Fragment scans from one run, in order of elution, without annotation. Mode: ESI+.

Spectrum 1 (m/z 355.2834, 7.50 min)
abundant | 353.2982 355.2788
less abundant | 111.0845 113.0758 123.1182 124.1163 149.1341 168.1040 230.0229 263.2398 279.2078 284.1516 336.2961 338.3060 338.3477 353.2622
low abundance | 93.0780 115.0740 141.1264 143.1583 145.1050 160.1213 163.1451 178.1594 189.0511 210.1819 211.1815 223.1621 268.3276 273.1746 281.3036 300.2702 309.1888 327.1836 346.1981 349.2155

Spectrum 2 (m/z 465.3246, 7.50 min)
abundant | 153.0889 195.0994 196.1012 465.3190
less abundant | 107.0810 154.0893 162.1780 347.1357 385.1453 462.3284 463.2951
low abundance | 65.0100 83.0665 125.0964 129.9893 134.1014 149.0928 151.0703 217.1584 249.0658 367.1327 386.1511 421.2359 428.0424 463.2610

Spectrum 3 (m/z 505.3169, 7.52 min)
abundant | 503.2751 505.3121
less abundant | 191.1036 447.2715 448.2717
low abundance | 133.0616 157.1182 160.9660 192.1064 209.1140 224.7675 235.0987 237.8829 287.1419 293.2096 327.9290 335.2185 336.2183 345.2173 355.6532 359.2259 363.9437 375.3082 376.0411 395.0605 395.6937 404.2597 410.1799 428.2439 437.2367 447.1432 462.2021 463.3165 466.3474 487.2994 503.3865

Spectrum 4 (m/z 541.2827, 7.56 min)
abundant | 541.2752
less abundant | 69.0542 144.0857 166.1281 191.0021 194.0900 202.1181 211.2082 215.0987 217.1938 219.0310 219.1547 233.0912 262.1369 267.2499 282.1191 284.1654 298.2357 302.1048 348.1975 359.2249 373.2257 376.7137 383.2004 387.2553 395.2511 405.2545 448.1589 450.2910 463.1731 471.1417 498.4792 523.4152 525.3294 538.3557 539.3303

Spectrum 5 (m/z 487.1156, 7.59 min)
abundant | 413.1623 414.1638 415.1572 449.1371 451.1343 453.1281
less abundant | 235.0910 341.2029 416.1565 450.1391 452.1404 454.1467 455.1317 485.1133 487.1104
low abundance | 231.0805 237.1628 378.1834 379.1940 417.1520

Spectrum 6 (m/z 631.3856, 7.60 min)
abundant | 631.3814
less abundant | 629.3526
low abundance | 138.0907 167.0738 169.0502 177.0829 182.1241 199.0571 220.1462 245.0776 272.1630 277.1371 283.1635 305.2128 306.1315 311.1842 330.1758 336.2066 339.2719 340.1009 345.1666 349.1554 363.2503 449.3443 466.3361 485.3123 491.0776 521.2552 547.3668 575.3142 577.3832 583.3192 593.4189 594.2725 610.3427 629.4008

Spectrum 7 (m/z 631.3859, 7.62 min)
abundant | 631.3810
less abundant | 326.2748 629.4418
low abundance | 112.0455 130.1598 133.1010 147.1118 165.0548 167.0325 175.1494 201.1037 206.0706 226.9577 234.1866 265.0875 265.2010 277.1304 281.2475 311.2192 319.1518 333.1443 339.1707 355.1991 365.2218 373.2069 447.2918 448.1214 449.3019 487.3047 493.3736 541.3760 586.5536 595.4205 628.3254 629.3212 629.3697

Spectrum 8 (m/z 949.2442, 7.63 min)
abundant | 413.1614 415.1577 449.1377 451.1337 485.1140 487.1123 489.1082
less abundant | 341.2043 377.1835 414.1642 416.1582 450.1372 452.1316 453.1335 486.1162 486.1674 488.1120 490.1146 491.1043
low abundance | 349.1853 415.9534 465.1589

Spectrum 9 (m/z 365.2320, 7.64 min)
abundant | 365.2271
less abundant | 105.0662 107.0854 109.0821 119.0755 121.0615 133.0964 142.0764 175.0309 177.0881 178.0403 185.0582 193.0128 201.1602 242.2781 253.0525 259.1027 264.1939 269.9510 282.1260 285.1731 285.2033 286.3064 286.3372 293.2150 319.2301 321.1426 321.1996 321.2246 325.2126 330.7473 341.2359 342.2440 362.3121 363.1569 363.2958

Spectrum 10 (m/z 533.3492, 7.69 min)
abundant | 533.3453
less abundant | 235.0936
low abundance | 236.0952

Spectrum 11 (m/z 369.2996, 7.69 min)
abundant | 352.3564 369.2956
less abundant | 135.1202 228.1287 235.1973 240.2811 243.0782 251.1156 275.2452 326.2206 353.3487 367.2406
low abundance | 159.1159 167.1407 171.9976 173.1324 196.0638 265.1461 296.1912 325.2123 327.2131 333.2245 338.3697 354.3232 367.1224 367.2063

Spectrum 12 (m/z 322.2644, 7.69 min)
abundant | 322.2613
less abundant | 112.9912 113.0930 130.9997 141.1552 142.0765 171.0228 171.1202 180.1237 189.1310 207.2095 249.1073 251.1124 267.1993 283.1881 284.2061 284.7164 285.2069 285.7853 287.2036 296.1501 296.1878 298.9413 303.2234 303.2843 304.3060 311.2230

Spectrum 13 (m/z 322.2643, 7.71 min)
abundant | 131.0001 303.2924 322.2603
less abundant | 98.9697 123.1165 131.1633 171.1178 179.0378 180.1284 198.1373 199.1471 210.1394 241.2541 258.2432 269.1443 279.0491 281.1310 285.2079 295.1475 303.2244 304.2402 304.2923 305.2548 307.2715 313.1714 320.1308 320.2224

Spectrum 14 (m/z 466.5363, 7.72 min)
abundant | 466.5319
less abundant | 101.0717 130.1622 141.1647 153.0835 175.0995 193.0158 195.0591 195.0999 219.1847 235.2023 240.8740 242.2808 283.1737 285.2185 292.1019 315.1222 322.2675 322.8752 323.7663 324.1604 331.1931 334.3082 334.9344 341.1738 359.2671 367.6986 371.3333 387.2457 392.2977 418.2669 421.2334 422.7238 440.3863 463.2838 464.2370

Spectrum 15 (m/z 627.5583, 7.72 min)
abundant | 325.2693 326.2699
less abundant | 125.0965 171.0879 216.9890 226.9579 238.7780 249.0415 281.0910 290.9329 295.0586 295.2193 303.2318 312.1930 322.7572 324.7196 335.2596 336.2324 345.1816 350.1769 361.1143 368.1186 373.1074 375.1323 417.8396 443.2898 444.8332 445.2657 460.2915 490.1037 493.3565 499.2715 502.3137 599.7245 612.1343 619.2856

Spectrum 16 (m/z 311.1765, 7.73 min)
abundant | 311.1752
less abundant | 95.0840 105.0173 115.1149 122.0927 139.1100 143.0890 153.1252 161.1030 175.1468 178.0908 179.1815 193.1982 210.1912 211.2052 218.1956 221.1928 231.9080 239.2302 247.2354 267.1104 267.2145 267.7093 268.1686 268.1915 269.8531 270.9495 273.1754 275.2022 282.0560 283.7935 288.7641 293.2969 302.1225 308.1721 309.2352

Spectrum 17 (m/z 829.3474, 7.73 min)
abundant | 829.3419
less abundant | 149.0932 198.1427 217.0855 276.9682 279.1620 293.1027 295.1439 313.2205 321.1677 368.1298 374.1805 417.3065 456.2435 458.2865 481.2912 498.2178 513.2943 655.3281 658.3632 670.8109 718.4026 743.2861 799.3511
low abundance | 215.1370 226.9518 235.0953 243.1341 315.1962 322.0708 401.2137 424.9074 449.1841 488.2193 523.2703 827.4290

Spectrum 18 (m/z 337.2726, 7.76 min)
abundant | 337.2695
less abundant | 111.0764 130.9604 145.1006 164.9785 165.0944 171.0305 186.1374 206.9946 217.1384 217.1589 225.0697 257.1023 260.2780 279.1686 295.1985 298.1262 301.1131 301.1511 335.2183
low abundance | 106.0580 301.2172 320.3065

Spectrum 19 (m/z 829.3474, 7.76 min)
abundant | 829.3376
less abundant | 303.2513 321.1677 339.0629 374.1997 514.2852 744.2496 826.5655 827.3608
low abundance | 139.0701 146.1935 148.1154 171.1034 191.0986 203.1043 253.1096 302.1778 337.1817 341.1919 362.9279 374.2882 450.3148 509.1929 539.1833 581.2682 583.4344 586.2068 701.2852 704.2663 716.6430 736.2768 743.2780 764.4024 823.3770 826.4305 827.4296

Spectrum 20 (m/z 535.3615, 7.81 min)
abundant | 535.3560
less abundant | 117.0705 121.0972 153.0896 154.0895 167.1044 193.1160 194.1175 195.1004 216.0630 219.0938 236.0909 239.2021 242.1540 243.0220 249.1791 251.1561 255.2225 281.2505 282.1324 291.1903 294.2141 302.1462 305.1776 395.2708 401.9347 423.3123 455.2400 455.3165 458.1877 459.2364 502.3482 521.3953 531.8501 532.3752 533.3392

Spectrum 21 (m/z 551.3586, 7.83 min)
abundant | 551.3522
less abundant | 191.1016 193.0821 235.0981 254.1363 322.0061 372.1769 493.3126
low abundance | 107.0853 109.0613 111.0428 143.0793 147.1117 160.0133 162.9039 193.1122 195.0921 210.1111 216.0953 267.1523 270.2093 309.1613 321.2435 327.0869 363.2428 392.2339 439.2042 451.2656 493.4042 494.3199 523.1786 533.3467 535.2616 535.3906 548.3643 549.2702

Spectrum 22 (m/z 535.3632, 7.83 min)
abundant | 535.3560
less abundant | 173.1373 179.1786 193.1195 194.1161 209.0037 213.1387 215.0929 218.2012 219.2078 243.0686 250.1762 265.2559 301.1750 321.2565 373.9799 382.2155 397.1885 405.2376 470.3457 492.2554 502.7678 533.3442
low abundance | 115.0635 117.0662 186.0965 195.1171 218.8691 220.0573 235.1622 237.0999 249.1293 321.1887 361.1845 409.2179 495.3381

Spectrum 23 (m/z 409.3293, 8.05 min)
abundant | 409.3277
less abundant | 105.0703 138.0299 179.9549 183.1112 203.1695 204.8668 207.8747 219.2081 220.0694 223.0349 230.1261 236.2044 243.0564 245.0215 281.1775 351.3658 366.9087 371.1642 373.2301 394.3539 395.2991 404.9095 406.3406 407.2639 407.2986

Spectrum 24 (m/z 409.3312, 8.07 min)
abundant | 409.3264
less abundant | 128.9706 138.1259 151.1466 158.9643 188.1142 251.0526 259.0241 265.2110 267.9276 281.1736 290.2136 322.2358 329.1761 337.2404 338.2390 339.2777 345.0152 352.1947 367.7978 367.8780 371.3409 373.2726 374.3039 378.2806 378.3581 388.1967 391.3403 392.3016 393.0825 393.3168 394.3107 400.2773 406.7382 407.1866 407.2770

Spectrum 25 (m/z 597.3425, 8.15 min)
abundant | 597.3362
less abundant | 143.0484 278.0697 595.3798
low abundance | 95.0490 119.0841 156.9739 170.0635 191.0985 194.1176 247.0944 248.0621 253.2076 261.1519 273.2310 286.3068 287.1831 290.2064 291.1837 293.2059 294.2075 300.1708 308.1893 309.2034 319.2442 335.1051 361.1213 364.1382 366.1045 368.3090 391.1980 398.2981 532.2729 535.3539 574.9319 579.4410

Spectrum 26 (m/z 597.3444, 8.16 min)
abundant | 597.3377
less abundant | 233.1625 258.1918 263.1889 271.1494 401.9554 594.3697 595.3790
low abundance | 103.8640 133.0735 143.0914 164.1462 169.1201 171.0982 182.1080 211.1069 216.0751 224.1331 227.1288 293.2061 304.1359 341.1111 347.1754 352.8224 370.1336 375.2593 377.1742 385.2610 419.2075 458.1842 509.2784 521.7280 528.1259 529.3844 548.7648 594.4728

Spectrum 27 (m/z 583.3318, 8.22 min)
abundant | 105.0642 109.0613 117.0685 140.0670 143.0889 163.1099 190.0709 228.1436 235.2142 245.1086 248.1656 256.1139 261.0748 262.1081 277.2099 293.1979 313.1780 329.2071 333.1309 333.2096 362.1660 363.2501 430.9046 431.1620 431.2746 441.2382 446.2526 522.5963 537.1516 539.2617 545.4822 568.4979 580.3902 581.3413 581.3784 581.4120

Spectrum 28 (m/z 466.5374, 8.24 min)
abundant | 466.5329
less abundant | 165.0884 176.0303 177.1067 195.0958 213.1563 215.1019 215.2216 238.0801 242.2844 253.2141 270.3083 271.2116 282.2498 323.2147 327.9301 337.2036 353.2149 366.3370 382.2273 388.2787 391.2336 398.2965 399.3035 420.0880 421.2903 431.3110 449.3189 463.2744 463.3922 463.5207 464.0779 464.2451 464.3056 464.3395

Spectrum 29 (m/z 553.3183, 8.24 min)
abundant | 553.3132
less abundant | 431.2862 551.3536
low abundance | 119.0820 153.0858 157.0214 173.0784 173.1244 174.0763 195.1145 203.0759 206.1107 216.0692 231.0570 235.2032 257.1885 281.9088 286.1756 342.2331 371.2217 400.2173 406.2844 407.2679 420.4307 424.1568 432.2734 443.1888 452.2469 493.0378 513.3647 514.5786 521.3459 550.3416 550.4257 550.6133 551.2427

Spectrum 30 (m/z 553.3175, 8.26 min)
abundant | 553.3123
less abundant | 551.3495
low abundance | 129.0654 135.0021 137.0588 175.1520 200.1621 215.0697 227.1076 231.0569 231.0811 236.9298 257.1437 259.1328 260.0980 264.8996 268.9545 280.1737 286.0106 320.1161 341.6808 353.2297 354.3791 376.2081 421.1532 431.2828 442.4473 443.2095 445.9289 499.5333 507.7610 508.2679 535.3448 551.1729 551.4008 551.5374

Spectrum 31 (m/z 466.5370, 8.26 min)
abundant | 466.5318
less abundant | 135.0021 195.0950 208.0783 219.0960 242.2840 289.1834 347.7077 398.2974 463.2677 463.3005 463.7691 463.7991 464.2858 464.2976 464.3350 464.3822
low abundance | 137.0775 153.0833 177.0722 215.2514 219.1284 239.1469 293.1979 355.1798 376.8415 391.1587 420.2796 421.1573 426.2251 431.3604

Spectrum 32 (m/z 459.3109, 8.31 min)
abundant | 459.3054
less abundant | 105.0132 121.0995 153.0932 155.0672 179.0639 193.1191 197.0767 207.0919 217.0298 217.1970 222.1914 228.1226 238.0955 262.9337 265.2496 275.2021 277.2099 282.3300 317.0575 318.2529 334.1659 355.1139 385.2178 390.3365 409.2183 412.3324 419.1136 437.1756 440.2981 443.2725 450.7460 456.2751 457.2873 457.3185 457.3344

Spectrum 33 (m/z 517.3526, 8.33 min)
abundant | 235.0924 517.3493
less abundant | 122.0344 130.0827 131.0789 133.0850 147.1142 161.1308 167.0892 196.1028 219.2258 220.9502 235.2052 236.0951 241.1952 247.1697 251.1975 271.1625 299.7436 344.1911 347.1737 356.6685 357.2965 361.2124 387.2716 397.3279 413.2182 427.3603 435.2635 448.2523 449.3115 454.6974 482.2654 508.8383 515.2868 515.3406

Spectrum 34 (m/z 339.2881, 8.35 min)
abundant | 339.2856
less abundant | 324.3243
low abundance | 116.0328 121.0995 123.1185 153.0217 156.1360 210.1334 223.1745 253.1222 275.1724 279.2484 293.1703 301.0647 302.2158 304.1496 311.1868 312.1680 312.8295 318.2356 324.1313 325.2072 336.2759 336.7753 337.1378 337.2625 337.3105

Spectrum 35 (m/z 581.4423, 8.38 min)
abundant | 581.4370
low abundance | 191.1452 191.1786 205.0889 211.1385 213.0981 214.1832 215.1339 227.1315 235.2032 263.1226 293.2066 294.2143 295.1637 295.2226 297.2468 299.9536 301.2960 311.2170 317.2239 357.8457 415.2554 454.2344 456.3324 457.3321 489.8210 524.4406 544.3069 562.3121 563.4237 564.4243 565.4428 572.6577 578.4315 579.3066 579.4244

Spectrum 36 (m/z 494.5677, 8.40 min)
abundant | 494.5648
less abundant | 95.0820 113.0675 177.1166 183.0303 226.9486 238.1046 270.3108 296.1806 297.2400 331.1347 332.1242 346.3136 348.3204 349.1678 352.3250 360.3879 365.2558 370.3133 385.1357 389.2283 393.2991 395.2316 417.2859 424.3124 453.2950 465.1031 476.3824 478.3697 491.3381 492.2998 492.3749 492.5386 492.7990
low abundance | 243.2022 378.1911

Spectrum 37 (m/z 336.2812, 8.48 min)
abundant | 336.2769
less abundant | 98.9696 130.9967 132.9954 150.1401 178.1276 187.1325 222.1262 257.8497 265.1945 267.1689 282.2098 285.8391 293.2045 297.8650 302.2954 317.2099 317.3051 318.3073 320.2908 330.3060
low abundance | 143.1056 225.1144 281.2159 299.2213 319.3084

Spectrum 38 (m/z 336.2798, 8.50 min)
abundant | 336.2776
less abundant | 178.1272 187.1328 293.2029 299.2209 317.3068
low abundance | 149.0188 154.1244 164.0265 169.1202 170.1961 178.0431 186.1186 188.1306 196.1196 219.0638 235.2267 237.1507 275.1231 280.2207 281.1677 281.2097 312.7453 314.2889 316.9231 317.8876 333.2791 334.2933

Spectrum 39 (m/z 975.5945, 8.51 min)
abundant | 659.2869 660.2889
less abundant | 339.2851 661.2914

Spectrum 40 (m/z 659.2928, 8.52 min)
abundant | 339.2861 340.2899 659.2877
low abundance | 341.2950 342.2997 391.1623 638.3090

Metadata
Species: Cyanobacteria
Instrument: maXis
Preparation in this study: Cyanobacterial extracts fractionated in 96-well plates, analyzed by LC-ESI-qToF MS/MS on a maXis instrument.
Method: LC-ESI-qToF MS/MS, maXis
Title: Cyanobacteria
